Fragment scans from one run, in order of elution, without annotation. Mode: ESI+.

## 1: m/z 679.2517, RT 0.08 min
<Mz>337.104 338.103 365.135 366.137 367.141</Mz>
<rel_int>511 84 999 235 40</rel_int>

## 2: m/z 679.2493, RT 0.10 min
<Mz>337.103 338.109 365.135 366.136</Mz>
<rel_int>502 45 999 174</rel_int>

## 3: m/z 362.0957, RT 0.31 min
<Mz>97.029 105.033 127.040 145.048 161.027 163.074 185.041 191.040 203.051 263.059</Mz>
<rel_int>28 41 90 117 25 68 287 30 999 45</rel_int>

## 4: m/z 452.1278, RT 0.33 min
<Mz>127.039 145.049 191.036 200.045 263.063 264.074 272.063 273.081 281.070 362.098</Mz>
<rel_int>209 259 325 378 313 197 616 359 999 279</rel_int>

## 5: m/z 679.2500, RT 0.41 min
<Mz>337.104 338.106 339.115 365.135 366.139 367.141</Mz>
<rel_int>519 72 28 999 213 33</rel_int>

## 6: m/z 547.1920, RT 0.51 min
<Mz>149.058 233.075 337.103 338.108 339.111 365.132</Mz>
<rel_int>48 102 999 191 38 35</rel_int>

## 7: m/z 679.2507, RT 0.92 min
<Mz>149.061 337.103 338.104 365.135 366.137</Mz>
<rel_int>27 457 60 999 197</rel_int>

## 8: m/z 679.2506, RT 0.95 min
<Mz>337.103 338.105 365.134 366.137 366.177 367.142</Mz>
<rel_int>469 104 999 192 21 47</rel_int>

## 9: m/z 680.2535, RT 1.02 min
<Mz>337.103 338.103 365.134 366.138 367.143</Mz>
<rel_int>571 72 999 243 64</rel_int>

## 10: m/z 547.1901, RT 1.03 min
<Mz>105.031 164.931 233.076 234.078 279.038 327.987 337.103 338.110 399.082 474.819</Mz>
<rel_int>82 76 136 162 77 77 999 180 93 85</rel_int>

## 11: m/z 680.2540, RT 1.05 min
<Mz>337.101 338.107 339.114 365.135 366.138 367.138 368.147 530.777</Mz>
<rel_int>509 56 25 999 217 25 23 23</rel_int>

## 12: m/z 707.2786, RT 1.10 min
<Mz>337.107 365.094 365.137 366.119 366.148 376.983 456.867 498.924 597.846 644.357</Mz>
<rel_int>112 72 999 192 85 62 62 62 66 72</rel_int>

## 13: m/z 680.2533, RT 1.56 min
<Mz>203.044 337.104 337.220 338.106 356.938 365.133 366.140 418.981 593.850 644.846</Mz>
<rel_int>23 373 24 87 27 999 197 23 23 22</rel_int>

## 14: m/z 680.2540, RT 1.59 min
<Mz>204.036 243.095 337.105 337.152 338.113 365.135 366.140 467.065 504.547 609.971</Mz>
<rel_int>27 29 445 30 34 999 251 27 32 28</rel_int>

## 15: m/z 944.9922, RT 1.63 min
<Mz>253.108 337.068 337.104 365.141 544.745 672.673 746.196 846.878 892.388 944.992</Mz>
<rel_int>285 322 548 263 274 288 274 259 248 999</rel_int>

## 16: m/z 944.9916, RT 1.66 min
<Mz>223.092 337.100 337.129 484.135 604.682 754.627 791.333 814.983 817.911 944.988</Mz>
<rel_int>252 417 256 486 256 274 461 360 313 999</rel_int>

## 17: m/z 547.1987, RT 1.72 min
<Mz>118.087 233.078 307.215 337.102 338.108 362.856 367.760 392.858 447.012 449.077</Mz>
<rel_int>70 370 74 999 137 71 69 113 81 70</rel_int>

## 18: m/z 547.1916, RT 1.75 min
<Mz>233.074 250.942 253.050 337.102 338.105 360.898 365.073 368.887 370.916 431.009</Mz>
<rel_int>223 94 69 999 159 98 76 92 78 74</rel_int>

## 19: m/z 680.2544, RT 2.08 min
<Mz>337.103 338.109 364.901 365.133 366.136 366.302 367.134 484.772 546.977 574.907</Mz>
<rel_int>603 169 34 999 189 27 64 29 33 31</rel_int>

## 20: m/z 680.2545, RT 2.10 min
<Mz>337.103 338.110 364.122 365.082 365.135 366.135 367.141 540.770 551.570 632.845</Mz>
<rel_int>597 42 33 34 999 236 75 23 23 24</rel_int>

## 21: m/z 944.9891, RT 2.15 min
<Mz>183.097 235.095 338.121 365.124 610.012 716.812 747.982 854.597 943.344 944.980</Mz>
<rel_int>302 277 332 294 399 302 336 311 285 999</rel_int>

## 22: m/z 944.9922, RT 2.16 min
<Mz>183.099 293.146 337.103 365.135 560.819 587.660 624.733 694.635 701.278 821.984</Mz>
<rel_int>774 474 999 335 485 352 358 474 404 606</rel_int>

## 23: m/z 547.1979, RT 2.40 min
<Mz>233.079 285.064 290.939 311.959 337.103 338.107 339.102 372.428 407.046 482.534</Mz>
<rel_int>134 76 68 51 999 283 50 75 55 56</rel_int>

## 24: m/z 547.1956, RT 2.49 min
<Mz>233.074 323.023 337.105 338.107 364.984 365.136 366.856 378.992 389.048 499.989</Mz>
<rel_int>162 86 999 558 86 77 89 77 117 81</rel_int>

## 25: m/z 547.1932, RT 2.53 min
<Mz>233.075 249.981 285.041 337.102 338.103 339.108 372.385 375.041 390.920 411.709</Mz>
<rel_int>111 55 100 999 204 78 71 74 52 48</rel_int>

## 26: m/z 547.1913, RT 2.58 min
<Mz>182.081 193.087 233.078 290.074 337.102 338.104 374.083 379.052 422.989 505.961</Mz>
<rel_int>52 51 147 78 999 273 53 56 72 59</rel_int>

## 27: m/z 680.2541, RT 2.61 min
<Mz>337.104 338.109 339.114 365.136 366.139 367.138 462.026</Mz>
<rel_int>465 110 26 999 342 35 21</rel_int>

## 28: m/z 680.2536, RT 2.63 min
<Mz>337.104 338.104 365.134 366.140 367.139</Mz>
<rel_int>473 114 999 237 35</rel_int>

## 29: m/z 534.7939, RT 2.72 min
<Mz>222.064 223.097 337.101 338.108 356.062 365.133 375.982 409.731 464.054 477.280</Mz>
<rel_int>72 124 999 173 73 178 88 77 81 74</rel_int>

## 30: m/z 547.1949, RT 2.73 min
<Mz>154.054 186.984 233.081 319.956 337.103 337.188 338.114 350.066 365.136 437.117</Mz>
<rel_int>57 49 147 66 999 68 174 65 54 52</rel_int>

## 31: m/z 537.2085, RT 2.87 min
<Mz>207.053 223.093 225.109 232.922 252.123 332.012 337.103 338.106 339.108 357.886</Mz>
<rel_int>29 112 102 30 31 34 999 150 63 27</rel_int>

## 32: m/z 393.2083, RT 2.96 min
<Mz>105.035 110.075 167.053 176.997 180.038 220.986 223.087 249.197 271.022 393.207</Mz>
<rel_int>109 77 62 76 69 59 91 69 79 999</rel_int>

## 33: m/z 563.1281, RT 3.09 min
<Mz>158.994 251.125 252.128 255.036 295.044 337.104 365.134 366.142 403.089 427.097</Mz>
<rel_int>53 999 43 40 44 163 149 69 56 47</rel_int>

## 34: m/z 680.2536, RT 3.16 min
<Mz>337.102 338.105 365.135 366.138 367.143</Mz>
<rel_int>476 93 999 195 62</rel_int>

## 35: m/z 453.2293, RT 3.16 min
<Mz>105.036 181.048 297.182 330.029 338.112 407.185 435.222 436.216 451.215 453.229</Mz>
<rel_int>104 123 99 91 126 99 999 420 141 882</rel_int>

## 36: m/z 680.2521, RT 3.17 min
<Mz>337.103 338.109 365.135 366.138 367.177</Mz>
<rel_int>462 79 999 245 21</rel_int>

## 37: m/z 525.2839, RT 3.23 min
<Mz>181.079 207.100 267.076 267.123 281.131 283.154 329.081 337.099 338.102 525.289</Mz>
<rel_int>64 78 91 134 62 98 92 435 107 999</rel_int>

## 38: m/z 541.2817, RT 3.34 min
<Mz>181.050 225.106 233.078 281.129 337.106 479.185 523.272 524.281 539.264 541.285</Mz>
<rel_int>123 120 98 101 183 101 518 101 171 999</rel_int>

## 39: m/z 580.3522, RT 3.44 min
<Mz>167.071 249.069 249.115 265.138 267.124 267.154 337.104 338.107 365.140 387.139</Mz>
<rel_int>278 80 79 186 86 821 999 192 114 104</rel_int>

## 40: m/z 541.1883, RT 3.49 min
<Mz>215.078 219.099 233.087 267.158 337.100 365.139 371.153 481.256 539.264 541.190</Mz>
<rel_int>130 197 168 212 152 149 662 240 999 268</rel_int>

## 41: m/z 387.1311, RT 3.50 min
<Mz>175.023 189.043 193.038 195.030 197.075 213.042 214.045 231.052 235.084 249.063</Mz>
<rel_int>58 79 53 330 52 584 67 999 73 663</rel_int>

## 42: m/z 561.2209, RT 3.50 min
<Mz>181.049 213.042 231.053 249.063 250.069 267.075 337.104 365.134 387.132 388.132</Mz>
<rel_int>92 164 625 886 88 102 264 99 999 149</rel_int>

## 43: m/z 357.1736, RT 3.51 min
<Mz>105.032 163.074 181.054 197.066 215.075 217.073 219.103 233.087 234.089 235.084</Mz>
<rel_int>646 360 321 622 999 805 394 983 258 637</rel_int>

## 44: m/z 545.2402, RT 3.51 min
<Mz>213.040 231.054 233.085 249.063 281.135 295.152 337.103 371.152 373.163 387.132</Mz>
<rel_int>243 615 130 858 135 134 999 237 170 533</rel_int>

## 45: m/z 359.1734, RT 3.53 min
<Mz>105.032 121.068 163.074 181.052 197.063 199.062 215.072 217.074 218.079 235.083</Mz>
<rel_int>999 105 428 295 146 299 194 667 102 408</rel_int>

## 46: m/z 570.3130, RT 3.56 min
<Mz>160.082 187.071 249.112 267.155 313.219 337.103 339.106 370.102 446.922 570.317</Mz>
<rel_int>97 162 720 103 105 266 115 99 99 999</rel_int>

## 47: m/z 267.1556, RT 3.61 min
<Mz>116.062 128.066 129.067 141.069 144.057 159.080 175.071 249.144 250.152 267.154</Mz>
<rel_int>223 262 252 229 207 206 164 243 227 999</rel_int>

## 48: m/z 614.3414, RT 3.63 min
<Mz>181.049 249.109 267.155 321.116 337.106 367.206 369.222 400.163 417.147 614.349</Mz>
<rel_int>670 505 317 194 316 252 223 161 211 999</rel_int>

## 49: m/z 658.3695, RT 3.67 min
<Mz>107.082 267.154 340.174 421.180 439.192 485.267 536.012 542.552 656.215 658.369</Mz>
<rel_int>35 117 34 63 43 34 34 35 37 999</rel_int>

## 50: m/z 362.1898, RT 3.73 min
<Mz>105.033 141.070 163.075 164.077 178.999 181.049 182.047 207.088 243.095 362.189</Mz>
<rel_int>668 69 999 283 73 187 98 95 75 244</rel_int>

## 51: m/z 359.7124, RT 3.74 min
<Mz>105.032 151.041 161.052 161.099 163.075 164.079 167.066 181.044 233.083 277.091</Mz>
<rel_int>999 99 81 102 934 172 99 237 87 121</rel_int>

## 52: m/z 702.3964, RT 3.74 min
<Mz>149.060 201.135 223.179 267.165 268.038 361.123 365.137 529.641 577.132 702.393</Mz>
<rel_int>94 71 61 68 59 82 268 69 75 999</rel_int>

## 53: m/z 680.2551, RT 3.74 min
<Mz>337.103 338.105 365.135 365.189 366.138 367.141 367.203</Mz>
<rel_int>570 79 999 36 281 55 32</rel_int>

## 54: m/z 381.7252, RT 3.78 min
<Mz>133.086 149.060 177.110 221.139 229.087 247.101 251.074 285.114 311.086 355.107</Mz>
<rel_int>430 660 441 413 435 402 545 999 446 466</rel_int>

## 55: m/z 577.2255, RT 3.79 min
<Mz>233.076 263.119 265.139 307.149 321.126 337.104 338.106 365.137 366.134 577.222</Mz>
<rel_int>57 91 490 54 41 350 83 86 44 999</rel_int>

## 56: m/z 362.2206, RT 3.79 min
<Mz>105.033 163.073 164.081 181.045 237.060 245.067 263.078 281.098 301.097 319.098</Mz>
<rel_int>626 999 170 103 92 209 262 92 212 237</rel_int>

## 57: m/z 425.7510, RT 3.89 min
<Mz>89.060 123.079 133.085 167.071 177.113 180.990 225.143 251.126 297.074 423.195</Mz>
<rel_int>502 351 999 462 370 377 320 316 292 320</rel_int>

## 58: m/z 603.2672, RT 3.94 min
<Mz>227.058 245.069 246.071 263.079 264.083 281.089 415.162 416.166 417.167 433.173</Mz>
<rel_int>129 284 29 742 72 68 999 203 38 62</rel_int>

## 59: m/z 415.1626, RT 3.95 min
<Mz>171.034 189.042 209.046 227.059 228.061 245.069 246.074 263.080 264.082 281.089</Mz>
<rel_int>38 140 111 515 40 999 88 617 65 29</rel_int>

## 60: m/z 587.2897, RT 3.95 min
<Mz>229.091 247.102 248.104 381.175 382.178 399.184 400.186 401.186 402.187</Mz>
<rel_int>52 97 25 112 31 999 316 149 25</rel_int>

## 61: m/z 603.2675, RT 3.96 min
<Mz>227.058 245.069 246.072 263.079 264.081 281.090 415.162 416.164 417.167 433.173</Mz>
<rel_int>183 400 27 921 85 87 999 225 40 69</rel_int>

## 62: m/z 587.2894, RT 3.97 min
<Mz>229.092 247.100 248.106 263.079 381.174 382.174 399.185 400.186 401.184 415.163</Mz>
<rel_int>38 181 57 105 157 40 999 367 218 83</rel_int>

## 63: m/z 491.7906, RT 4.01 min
<Mz>89.059 133.087 177.113 221.136 240.104 251.121 301.097 309.185 319.104 489.304</Mz>
<rel_int>491 999 759 384 325 412 305 412 419 367</rel_int>

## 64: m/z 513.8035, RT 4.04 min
<Mz>89.061 133.086 177.114 233.078 254.145 283.174 303.124 305.134 307.150 331.179</Mz>
<rel_int>143 845 215 999 130 228 364 561 200 143</rel_int>

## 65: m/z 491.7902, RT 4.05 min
<Mz>233.077 279.070 279.121 280.073 281.134 281.171 285.063 303.029 319.104 388.109</Mz>
<rel_int>999 932 310 801 785 552 646 534 357 459</rel_int>

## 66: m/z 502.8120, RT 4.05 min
<Mz>133.084 177.113 233.079 267.051 285.061 291.121 293.134 295.048 295.152 313.057</Mz>
<rel_int>213 156 697 308 542 217 189 999 273 948</rel_int>

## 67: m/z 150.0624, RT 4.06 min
<Mz>77.011 77.039 105.033 106.034</Mz>
<rel_int>48 363 999 102</rel_int>

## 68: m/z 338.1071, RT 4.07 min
<Mz>105.034 106.037 160.991 179.002 181.038 197.010 215.021 216.023 233.032 285.061</Mz>
<rel_int>486 161 332 374 156 450 999 188 183 277</rel_int>

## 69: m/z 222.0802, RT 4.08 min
<Mz>105.033 145.011 149.058 163.023 181.032 182.036 189.038 199.044 200.046 201.041</Mz>
<rel_int>513 56 91 103 269 69 60 999 188 224</rel_int>

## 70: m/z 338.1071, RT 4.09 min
<Mz>105.033 145.017 149.058 160.989 179.000 197.011 198.018 215.021 216.025 285.064</Mz>
<rel_int>733 134 203 283 303 366 126 999 273 173</rel_int>

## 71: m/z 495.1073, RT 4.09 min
<Mz>160.990 179.001 197.011 215.021 249.041 267.052 268.056 285.063 286.070 303.028</Mz>
<rel_int>200 223 197 608 411 910 126 999 132 199</rel_int>

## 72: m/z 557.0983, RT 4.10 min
<Mz>215.020 249.043 267.052 285.063 301.077 347.008 349.159 349.190 365.020 366.022</Mz>
<rel_int>131 160 282 616 92 479 145 91 999 140</rel_int>

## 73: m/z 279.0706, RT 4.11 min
<Mz>101.020 105.034 149.058 156.033 164.024 181.033 199.045 200.043 201.041 215.020</Mz>
<rel_int>244 584 414 189 145 376 999 212 193 327</rel_int>

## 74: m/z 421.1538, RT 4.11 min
<Mz>105.033 149.059 150.064 178.998 211.063 211.097 215.025 229.076 233.076 247.084</Mz>
<rel_int>360 999 115 58 159 76 65 194 79 381</rel_int>

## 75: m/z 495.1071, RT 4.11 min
<Mz>151.036 215.022 237.091 249.044 267.052 279.139 283.153 285.060 297.146 303.031</Mz>
<rel_int>410 852 336 403 745 999 331 658 612 351</rel_int>

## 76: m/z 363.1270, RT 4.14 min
<Mz>105.036 106.036 147.118 161.062 163.075 181.038 181.054 215.020 285.060 361.169</Mz>
<rel_int>999 505 656 465 991 465 559 607 854 483</rel_int>

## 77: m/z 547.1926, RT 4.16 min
<Mz>233.078 234.082 337.103 337.192 338.106 339.109</Mz>
<rel_int>122 26 999 20 191 29</rel_int>

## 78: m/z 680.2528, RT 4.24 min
<Mz>243.095 337.103 338.105 365.135 365.197 366.137 367.204 648.867</Mz>
<rel_int>23 540 87 999 23 281 35 22</rel_int>

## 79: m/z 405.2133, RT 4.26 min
<Mz>155.035 163.078 173.048 189.088 191.057 192.061 209.069 210.069 211.068 227.079</Mz>
<rel_int>90 28 106 32 267 26 999 41 64 154</rel_int>

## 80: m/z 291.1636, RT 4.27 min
<Mz>141.057 157.071 175.082 193.091 194.092 195.092 209.069 231.107 255.142 273.152</Mz>
<rel_int>38 89 201 999 246 162 266 100 42 77</rel_int>

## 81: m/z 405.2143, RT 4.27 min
<Mz>105.034 149.057 173.046 191.058 192.065 209.068 210.070 215.021 227.063 307.140</Mz>
<rel_int>108 108 182 769 96 999 104 115 99 140</rel_int>

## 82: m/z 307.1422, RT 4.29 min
<Mz>99.044 119.084 155.038 173.048 191.059 192.064 209.069 209.201 210.072 227.077</Mz>
<rel_int>51 55 79 192 392 35 999 35 130 119</rel_int>

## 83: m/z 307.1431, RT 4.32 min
<Mz>77.042 155.043 156.039 173.054 191.061 192.139 201.080 209.070 210.074 227.053</Mz>
<rel_int>72 130 71 171 256 55 62 999 107 55</rel_int>

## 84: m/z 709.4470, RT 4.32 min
<Mz>141.090 195.093 267.153 337.108 358.087 365.135 365.193 366.138 367.139 399.102</Mz>
<rel_int>73 76 91 91 62 999 169 238 65 86</rel_int>

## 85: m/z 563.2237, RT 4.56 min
<Mz>177.094 249.107 251.124 251.157 267.107 335.183 337.103 337.194 338.106 365.130</Mz>
<rel_int>73 138 60 56 57 101 999 80 233 129</rel_int>

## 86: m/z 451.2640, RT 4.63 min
<Mz>161.063 163.078 198.082 235.092 251.080 357.683 433.274 448.296 449.247 451.264</Mz>
<rel_int>115 131 129 139 105 116 110 343 429 999</rel_int>

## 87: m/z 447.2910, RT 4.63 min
<Mz>121.066 121.098 136.119 139.077 139.117 165.091 233.075 259.088 331.067 447.294</Mz>
<rel_int>86 69 60 94 65 61 60 75 126 999</rel_int>

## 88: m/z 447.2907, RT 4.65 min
<Mz>189.106 227.121 236.107 245.136 246.140 248.965 289.094 389.184 431.258 447.288</Mz>
<rel_int>42 36 42 44 35 36 42 40 54 999</rel_int>

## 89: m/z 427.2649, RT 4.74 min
<Mz>91.057 119.086 215.023 243.093 247.100 251.091 259.083 261.103 278.176 427.263</Mz>
<rel_int>79 57 65 53 58 109 92 64 48 999</rel_int>

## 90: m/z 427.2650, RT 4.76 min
<Mz>154.074 209.059 227.063 257.124 263.070 269.103 287.114 349.165 425.247 427.263</Mz>
<rel_int>58 56 85 72 55 62 65 120 73 999</rel_int>

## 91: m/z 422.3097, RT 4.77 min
<Mz>109.105 119.085 125.099 152.993 165.123 173.115 229.139 261.098 419.232 420.236</Mz>
<rel_int>999 460 494 522 446 627 545 502 468 531</rel_int>

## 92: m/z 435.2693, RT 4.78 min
<Mz>137.096 149.057 175.106 217.137 335.182 417.255 418.239 433.212 433.253 435.269</Mz>
<rel_int>98 74 70 98 77 77 75 88 190 999</rel_int>

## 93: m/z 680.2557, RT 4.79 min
<Mz>217.116 337.102 338.104 365.135 366.139 367.140 369.222</Mz>
<rel_int>26 482 90 999 211 23 23</rel_int>

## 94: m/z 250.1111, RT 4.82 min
<Mz>105.034 117.038 135.050 199.044 200.046 201.043 215.024 221.065 239.077 241.071</Mz>
<rel_int>703 184 118 999 135 181 196 145 374 122</rel_int>

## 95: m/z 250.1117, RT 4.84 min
<Mz>105.033 105.066 117.038 135.046 163.073 181.035 199.044 221.065 239.077 240.075</Mz>
<rel_int>585 126 119 87 194 136 999 277 409 161</rel_int>

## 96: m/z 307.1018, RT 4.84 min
<Mz>105.032 135.049 163.027 181.017 181.034 199.042 200.047 221.073 239.081 305.153</Mz>
<rel_int>439 105 152 169 153 999 176 110 109 110</rel_int>

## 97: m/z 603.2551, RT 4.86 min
<Mz>261.109 262.113 363.179 365.134 366.140 367.142 368.202 369.216</Mz>
<rel_int>243 46 22 999 257 26 23 28</rel_int>

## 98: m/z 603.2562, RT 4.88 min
<Mz>261.108 262.113 365.135 365.186 366.140 367.142 367.178</Mz>
<rel_int>284 21 999 30 189 45 33</rel_int>

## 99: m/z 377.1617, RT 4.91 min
<Mz>179.000 197.010 197.084 209.068 215.021 258.101 277.074 295.084 296.088 313.099</Mz>
<rel_int>236 248 346 223 617 999 366 896 246 215</rel_int>

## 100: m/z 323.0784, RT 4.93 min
<Mz>95.049 123.082 160.989 174.071 179.001 197.013 202.014 207.050 215.022 233.032</Mz>
<rel_int>103 122 431 107 321 204 152 119 999 144</rel_int>

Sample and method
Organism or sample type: Homo sapiens
MS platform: maXis
Study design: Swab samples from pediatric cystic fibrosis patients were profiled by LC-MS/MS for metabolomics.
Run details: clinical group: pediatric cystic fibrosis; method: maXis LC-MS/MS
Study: Pediatric CF samples
